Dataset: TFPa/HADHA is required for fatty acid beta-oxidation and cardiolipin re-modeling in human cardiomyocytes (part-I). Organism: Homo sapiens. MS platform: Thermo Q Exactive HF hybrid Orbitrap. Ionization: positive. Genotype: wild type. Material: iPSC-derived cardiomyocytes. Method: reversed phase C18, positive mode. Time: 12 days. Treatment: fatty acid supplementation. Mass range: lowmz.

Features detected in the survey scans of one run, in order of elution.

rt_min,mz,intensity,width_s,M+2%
10.77,225.7002,2.9e5,4,-
10.77,965.7316,2.7e5,6,-
10.77,225.9513,1.7e5,5,-
10.77,279.1524,7.3e5,2,-
10.77,213.2329,1.6e5,3,-
10.78,214.9520,1.8e5,2,-
10.78,885.8097,1.7e5,3,-
10.79,909.7784,1.1e6,6,-
10.79,923.7449,3.6e5,6,-
10.79,958.8790,3.4e5,6,-
10.79,944.8609,1.8e5,6,-
10.79,966.7345,1.7e5,3,-
10.79,210.0584,3.1e5,4,-
10.79,200.1920,1.7e5,4,-
10.80,884.8078,2.9e5,4,-
10.81,858.7914,2.5e5,5,-
10.81,198.8622,1.5e5,2,-
10.82,832.7753,1.8e5,4,-
10.82,863.7470,1.8e5,4,-
10.82,190.0500,1.7e5,4,-
10.82,949.7600,1.3e5,7,-
10.83,214.0705,3.0e5,12,-
10.83,979.8517,1.9e5,3,-
10.83,342.1679,1.6e5,7,-
10.84,196.1592,1.7e5,28,-
10.84,214.1121,1.6e5,6,-
10.84,130.1533,2.7e5,8,-
10.84,429.2408,2.0e5,2,-
10.84,142.9964,1.8e5,13,-
10.85,998.9113,5.0e5,9,-
10.85,1012.9261,2.8e5,9,-
10.85,691.4183,1.7e5,3,-
10.85,950.7645,1.3e5,7,-
10.85,212.1972,1.3e5,2,-
10.87,132.1383,9.3e5,24,-
10.87,214.0343,1.8e5,5,-
10.88,214.0801,1.4e6,68,-
10.88,214.1013,1.0e6,11,-
10.88,214.1463,1.9e5,18,-
10.89,214.9525,2.4e5,5,-
10.89,213.2314,2.4e5,7,-
10.90,953.9272,5.1e5,4,15
10.90,1013.9295,2.9e5,2,-
10.90,939.9108,9.4e5,4,26
10.90,868.8258,3.2e5,4,-
10.90,218.0844,2.0e5,5,-
10.90,925.8946,1.6e5,2,-
10.90,873.7830,1.3e5,4,-
10.91,860.8065,4.0e5,5,32
10.91,839.7464,3.1e5,5,-
10.91,890.7625,2.7e5,4,-
10.91,897.8570,2.4e5,3,-
10.91,896.8438,2.3e5,3,-
10.91,957.8603,2.3e5,2,-
10.91,932.7458,1.5e5,2,-
10.92,834.7906,3.9e5,5,-
10.92,864.8012,1.9e5,4,-
10.92,149.0162,2.6e5,8,-
10.92,301.1945,2.3e5,9,-
10.92,156.1382,1.4e5,3,-
10.93,865.7610,2.7e5,5,-
10.94,142.0040,2.5e5,18,-
10.94,214.0636,1.4e5,5,-
10.95,959.8041,1.1e6,7,23
10.95,980.8632,8.5e5,6,39
10.95,1024.9256,2.6e5,6,-
10.95,210.0842,2.5e5,11,-
10.95,840.7490,1.6e5,5,-
10.96,985.8194,3.6e5,6,-
10.96,206.8939,2.2e5,9,-
10.96,885.8078,1.6e5,2,-
10.97,216.9227,5.8e5,19,-
10.97,131.1649,1.7e5,51,-
10.97,282.1675,1.3e5,11,-
10.97,214.9542,2.1e5,3,-
10.97,335.8687,1.3e5,7,-
10.98,910.8221,4.0e5,3,15
10.98,915.7770,3.0e5,5,-
10.98,884.8057,2.4e5,4,-
10.98,369.3516,2.3e5,4,-
10.98,889.7602,2.0e5,4,-
10.98,1038.9409,1.4e5,8,-
10.98,283.8398,1.4e5,6,-
10.99,218.0844,2.2e5,10,-
10.99,214.0706,1.9e5,3,-
10.99,208.8911,1.6e5,4,-
10.99,210.3120,1.5e5,3,-
10.99,324.2000,1.5e5,8,-
11.00,1006.8782,2.0e5,6,-
11.00,415.2725,1.3e5,5,-
11.01,435.3217,3.5e5,10,-
11.01,339.2364,1.9e5,2,-
11.01,223.8838,1.4e5,8,-
11.01,281.8428,1.4e5,5,-
11.01,362.0178,1.3e5,2,-
11.02,226.9513,4.4e5,48,-
11.02,371.2404,2.8e5,9,-
11.02,537.3947,2.2e5,7,-
11.02,450.3579,2.0e5,12,-
11.02,342.1679,2.0e5,4,-
11.02,164.9206,1.6e5,4,-
11.02,170.0964,2.9e5,28,-
11.02,130.1534,2.6e5,5,-
11.02,214.0671,1.5e5,5,-
11.02,158.9641,1.4e5,3,-
11.02,315.2103,1.3e5,4,-
11.03,254.8238,2.0e5,9,-
11.03,277.9104,1.8e5,10,-
11.03,258.8182,1.3e5,4,-
11.04,579.2927,5.4e5,8,-
11.04,325.2205,2.6e5,47,-
11.04,691.4181,2.5e5,11,-
11.04,186.0544,1.8e5,5,-
11.04,184.9858,1.4e5,8,-
11.04,198.8623,1.5e5,3,-
11.05,256.8205,2.9e5,9,-
11.05,314.7794,1.3e5,5,-
11.06,138.1277,1.3e5,5,-
11.07,750.5579,2.3e5,10,-
11.07,912.8386,6.3e5,4,11
11.07,886.8230,3.6e5,4,-
11.07,917.7920,3.4e5,4,-
11.07,887.8249,3.3e5,2,-
11.07,436.3419,3.2e5,45,-
11.07,371.3156,2.9e5,2,-
11.07,663.4541,2.7e5,3,-
11.07,338.3418,2.7e5,3,-
11.07,480.3956,2.6e5,34,-
11.07,891.7755,2.1e5,2,-
11.07,190.0499,2.0e5,3,-
11.07,900.7496,1.9e5,5,-
11.07,889.7612,1.7e5,2,-
11.07,279.1822,1.4e5,8,-
11.08,924.8860,1.6e5,4,-
11.09,936.8924,4.7e5,6,-
11.09,855.8111,2.9e5,5,-
11.09,213.2303,2.2e5,4,-
11.09,908.8551,2.1e5,5,-
11.09,961.8982,1.5e5,6,-
11.09,130.0500,1.3e5,8,-
11.09,926.7649,1.9e5,6,-
11.09,935.8827,1.8e5,6,-
11.10,214.1013,1.1e6,17,-
11.10,899.7458,2.8e5,4,-
11.10,214.1475,2.2e5,11,-
11.11,226.2170,2.2e5,7,-
11.11,579.5345,2.0e5,2,-
11.11,214.9547,1.9e5,5,-
11.11,219.7006,1.8e5,5,-
11.11,226.2042,1.6e5,5,-
11.12,974.9111,1.1e6,6,23
11.12,962.9106,9.1e5,5,23
11.12,922.8798,9.0e5,5,-
11.12,988.9266,6.0e5,6,34
11.12,934.8778,3.0e5,6,-
11.12,960.8946,2.3e5,4,-
11.12,920.8618,1.9e5,4,-
11.12,873.7305,1.7e5,5,-
11.12,941.7307,1.7e5,5,48
11.13,1000.9268,4.2e5,5,-
11.13,1014.9414,2.7e5,5,-
11.13,936.8071,6.9e5,6,-
11.13,214.0740,5.2e5,16,-
11.13,217.9667,1.6e5,5,-
11.13,967.7468,1.5e5,4,-
11.13,279.1358,1.4e5,8,-
11.14,132.1383,1.1e6,9,-
11.14,130.1614,6.0e5,10,-
11.14,153.1386,2.4e5,14,-
11.14,131.1652,1.9e5,7,-
11.15,210.0842,2.7e5,4,-
11.15,925.7614,2.6e5,5,-
11.15,946.8771,1.7e5,2,-
11.15,935.8036,1.1e6,6,-
11.15,956.8638,9.0e5,11,36
11.15,493.4082,5.5e5,47,-
11.15,464.3733,4.1e5,32,-
11.15,834.7914,4.1e5,5,-
11.15,1001.9293,2.5e5,7,-
11.15,861.8088,1.9e5,3,-
11.15,201.0580,1.7e5,2,-
11.15,808.7753,1.6e5,4,-
11.16,130.1638,3.7e5,11,-
11.16,839.7461,2.8e5,3,-
11.16,865.7612,1.9e5,3,-
11.16,1015.9443,1.6e5,7,-
11.17,279.1735,4.3e5,16,-
11.17,214.0692,2.4e5,11,-
11.17,151.0275,2.7e5,17,-
11.17,132.1657,2.3e5,11,-
11.17,494.4111,1.4e5,4,-
11.18,860.8072,3.2e5,5,-
11.18,254.8237,2.8e5,6,-
11.18,537.3948,1.8e5,5,-
11.18,887.8245,1.3e5,3,-
11.19,192.0735,2.3e5,8,-
11.20,214.0739,4.0e5,2,-
11.20,213.2299,1.9e5,2,-
11.20,151.0295,1.8e5,4,-
11.20,214.0312,1.7e5,6,-
